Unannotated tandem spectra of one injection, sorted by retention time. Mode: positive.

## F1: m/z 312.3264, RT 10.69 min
135.1166 4
137.1379 4
149.1313 7
209.1955 4
245.2315 4
247.2395 6
265.2485 5
270.2933 4
297.2776 8
310.3121 15
312.3270 100

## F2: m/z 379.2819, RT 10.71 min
319.2637 6
379.2819 100

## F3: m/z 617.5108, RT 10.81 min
95.0848 9
165.0900 5
270.2811 5
307.3105 8
321.2389 7
398.3357 8
615.3886 27
615.4563 12
615.5027 15
617.5115 100

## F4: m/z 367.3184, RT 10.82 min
365.3000 4
367.3195 100

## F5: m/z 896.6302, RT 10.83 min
252.2650 3
264.2679 11
265.2527 6
272.2574 7
273.2608 3
282.2794 31
283.2827 7
300.2897 14
301.2947 4
536.5032 6
537.5060 3
554.5136 43
555.5175 15
556.5213 4
572.5250 100
573.5290 39
574.5308 7
734.5748 4
896.6263 3

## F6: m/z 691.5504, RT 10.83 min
107.0856 6
133.0870 4
145.1043 6
153.1306 4
159.1152 4
169.0983 3
189.1653 4
191.1087 4
201.1621 4
211.1502 5
213.1647 4
227.1454 4
228.1460 3
233.1596 4
241.1929 7
245.1537 4
247.1693 4
265.2514 3
273.1861 4
283.2644 6
289.2173 3
313.2164 3
319.2436 6
337.2524 8
345.3386 5
355.2632 100
356.2667 35
357.2721 6
373.2743 25
374.2790 5
379.3181 4
417.3620 4
637.5143 6
655.5322 11
656.5316 5
673.5331 4

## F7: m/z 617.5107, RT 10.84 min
121.0687 5
134.1063 5
161.1360 9
199.0213 9
321.2375 7
322.2386 5
337.2310 7
603.4729 5
615.3892 24
615.4955 18
617.5106 100

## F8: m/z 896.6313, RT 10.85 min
252.2677 3
264.2690 10
265.2542 5
272.2581 5
282.2789 28
283.2832 7
300.2898 15
301.2916 4
318.2981 4
518.4913 2
536.5040 7
537.5064 3
554.5136 29
555.5157 11
556.5220 2
572.5252 100
573.5275 36
574.5289 5
734.5748 4
896.6309 4

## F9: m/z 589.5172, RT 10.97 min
95.0843 3
144.0798 3
163.1102 2
213.1082 2
259.1422 3
273.1240 3
273.1602 7
288.1467 16
289.1523 6
290.1421 2
298.3087 3
299.1382 12
300.1419 4
301.1549 100
302.1573 26
303.1592 5
557.4865 3
572.4645 2
586.2773 2
587.2825 4
589.5106 6

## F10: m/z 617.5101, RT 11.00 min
133.0999 5
157.1228 6
163.1482 8
297.2348 5
298.2841 6
313.2685 6
317.2460 6
321.2393 8
333.2441 5
335.2363 4
432.3445 6
540.0179 6
601.4465 5
602.4745 5
615.4558 10
615.4661 8
615.4996 12
617.5122 100

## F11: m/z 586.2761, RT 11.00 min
119.0847 3
133.0996 3
143.0858 2
149.1341 2
171.1131 3
211.0807 2
215.1672 2
227.1154 4
239.1213 4
243.1449 3
245.2248 2
259.1047 2
259.1383 3
263.2387 3
271.1412 2
273.1196 5
273.1605 8
274.1609 3
286.1317 5
287.1342 4
288.1454 19
289.1512 5
299.1384 55
299.1807 4
300.1408 8
301.1538 100
302.1581 14
334.2133 3
504.3544 4
557.4811 5
569.4683 3
584.2625 4
584.4182 3
586.2782 5

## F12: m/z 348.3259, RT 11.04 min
112.0751 6
153.1120 4
348.3250 100

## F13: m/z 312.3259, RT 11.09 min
95.0853 8
107.0848 8
109.0982 5
115.0742 5
119.0896 5
149.1335 5
188.1195 8
247.2435 6
248.2457 6
265.2518 16
299.2565 6
312.3254 100

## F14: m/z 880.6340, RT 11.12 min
206.1374 6
256.2633 6
264.1880 7
264.2671 16
265.2553 10
266.2696 5
282.2778 29
284.2843 6
300.2911 27
301.2990 11
313.2684 8
314.2747 6
318.2982 42
319.3087 12
501.3523 5
518.4899 7
520.5076 7
520.5552 8
536.5136 11
537.5012 13
538.5202 43
539.5248 22
554.5169 22
555.5114 11
556.5296 100
557.5315 40
558.5397 13
719.5806 6
880.6266 9

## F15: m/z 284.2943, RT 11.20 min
251.2341 4
284.2950 100

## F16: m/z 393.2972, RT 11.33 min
149.0224 7
167.0305 9
314.0707 9
391.3180 100
393.2991 46

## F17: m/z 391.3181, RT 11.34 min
149.0234 7
205.0698 7
282.0966 4
389.2454 5
389.3490 12
391.3172 100

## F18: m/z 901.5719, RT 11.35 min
131.0681 9
133.0845 42
144.0767 36
149.0942 11
155.0986 9
159.0998 10
163.1118 11
165.0895 82
166.0899 37
167.1017 8
177.1120 38
188.1017 36
199.1247 8
210.1154 15
219.1223 12
221.1391 22
232.1270 13
233.1003 8
238.1110 8
249.1115 18
254.1436 9
265.1065 17
265.1673 10
276.1567 8
293.1370 26
303.1413 11
359.2969 9
555.4066 36
556.4088 9
877.4999 8
897.7499 16
898.5925 17
898.7498 12
899.0883 20
899.6007 14
901.5775 100

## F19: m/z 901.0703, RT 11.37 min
117.0904 10
133.0856 69
134.0882 7
144.0757 38
146.0936 8
149.0976 14
155.0995 7
157.0844 7
163.1093 6
163.1457 8
165.0897 63
166.0902 48
175.0967 7
177.1119 44
178.1142 8
188.1021 27
191.1039 9
199.0922 7
199.1236 9
210.1153 9
221.1373 22
232.1289 16
233.1004 12
247.0943 7
249.1103 19
265.1061 21
273.1084 10
283.1716 7
293.1371 28
511.3761 10
555.4033 33
556.4062 11
557.4121 7
898.5917 50
899.0938 54
901.0674 100

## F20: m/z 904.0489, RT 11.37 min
133.0850 21
144.0766 46
149.0966 18
163.1130 7
165.0901 66
166.0901 32
177.1115 18
178.1161 7
188.1020 18
210.1142 23
221.1362 10
232.1258 6
233.1014 6
247.0979 7
249.1117 15
250.1133 7
265.1059 17
265.1644 6
283.1729 7
293.1388 22
294.1389 7
309.1880 6
320.1493 6
331.1708 6
353.1700 5
359.2910 7
555.3999 19
556.4139 8
877.4935 6
899.5989 11
900.0914 7
900.5973 18
901.0692 83
901.5727 81
902.0708 60
904.0485 100

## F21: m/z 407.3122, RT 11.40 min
121.1006 6
123.1151 12
137.0615 6
151.0762 10
161.1271 6
189.0890 6
189.1658 5
191.1807 9
229.2013 8
291.2244 13
405.2939 10
407.3117 100

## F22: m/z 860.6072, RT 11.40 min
99.0456 10
109.1036 7
121.1031 8
133.0841 36
144.0773 23
145.0497 16
146.0639 7
149.0957 27
153.0885 7
165.0907 54
166.0918 21
167.1054 9
177.1134 21
193.1193 10
199.1198 8
205.1225 7
221.1355 20
247.0956 10
249.1117 10
252.2686 7
265.1071 10
265.1635 10
293.1384 19
309.1912 7
414.2140 10
511.3780 11
555.4064 14
556.4059 12
653.3248 7
745.4183 8
857.0419 67
857.5471 100
858.0450 53
858.5482 24
859.0468 8
860.6064 9

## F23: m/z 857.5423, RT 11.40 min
99.0453 9
113.0596 13
117.0919 7
124.0793 9
131.0678 9
133.0851 81
144.0763 49
145.0488 15
146.0628 8
146.0942 13
149.0945 23
155.0978 9
165.0906 90
166.0904 42
168.1050 7
175.0985 10
177.1121 47
179.0978 10
188.1020 28
205.1192 10
210.1165 25
221.1368 24
232.1279 9
249.1109 28
250.1117 10
265.1054 23
293.1382 40
294.1421 11
432.0642 15
511.3784 8
555.4041 36
556.4086 8
854.5635 49
855.0671 60
855.5717 30
857.5413 100

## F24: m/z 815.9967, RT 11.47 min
133.0856 13
134.0882 2
144.0775 15
145.0480 4
149.0960 10
165.0909 24
166.0891 15
177.1121 8
184.0724 3
188.1020 8
191.1040 4
210.1155 3
221.1365 4
238.1120 3
249.1120 8
254.1424 2
265.1070 5
265.1627 3
273.1140 2
287.1455 4
293.1387 10
294.1407 3
309.1905 2
435.2194 3
555.4045 8
556.4077 3
590.3201 2
790.4462 3
804.5027 4
811.5471 4
812.0461 6
812.5379 3
813.0171 63
813.5182 87
814.0210 46
815.9974 100

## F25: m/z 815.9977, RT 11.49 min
99.0433 2
133.0848 10
144.0766 13
149.0950 5
153.0887 2
165.0907 19
166.0903 12
177.1111 7
184.0737 2
188.1027 6
210.1149 4
221.1386 3
233.1024 2
249.1114 6
265.1074 4
265.1638 3
273.1126 2
293.1376 11
294.1412 2
309.1935 2
555.4034 4
556.4045 3
804.5046 2
805.0115 2
805.5064 3
811.5453 2
812.0390 3
812.5510 2
813.0173 64
813.5189 76
814.0198 33
815.9967 100

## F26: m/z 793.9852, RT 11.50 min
407.3156 100
408.3175 37
409.3190 5
791.0051 5
791.5076 8
792.0062 3
793.9835 10

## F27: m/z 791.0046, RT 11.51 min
133.0859 2
165.0913 4
166.0910 2
319.2607 2
407.3165 100
408.3174 41
409.3199 5
788.5272 3
789.0274 3
791.0066 12

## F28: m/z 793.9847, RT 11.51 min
166.0901 2
319.2607 2
407.3164 100
408.3180 48
409.3205 6
791.0049 8
791.5065 11
792.0084 6
793.9857 18

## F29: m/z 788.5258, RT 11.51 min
133.0860 3
144.0772 2
165.0907 4
166.0917 2
177.1124 2
407.3155 100
408.3173 14
788.5251 4

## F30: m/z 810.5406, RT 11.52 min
99.0447 2
109.1013 2
117.0910 2
124.0811 2
133.0847 14
144.0768 10
149.0975 3
155.1008 5
163.1115 3
165.0894 11
166.0893 11
175.0938 3
175.1305 2
177.1115 9
184.0737 100
185.0764 7
188.1031 6
221.1365 4
249.1112 7
264.2678 3
265.1078 6
277.1590 2
283.1761 2
293.1383 7
423.2761 2
555.4039 3
789.4483 2
792.6684 3
806.5756 3
807.0034 3
807.5705 3
808.5887 23
810.5448 4

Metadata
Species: Homo sapiens
Acquired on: maXis
Study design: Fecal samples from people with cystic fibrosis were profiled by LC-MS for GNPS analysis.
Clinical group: cystic fibrosis
Material: feces
Project: CF Fecal study
Tags: cystic fibrosis, fecal
Repository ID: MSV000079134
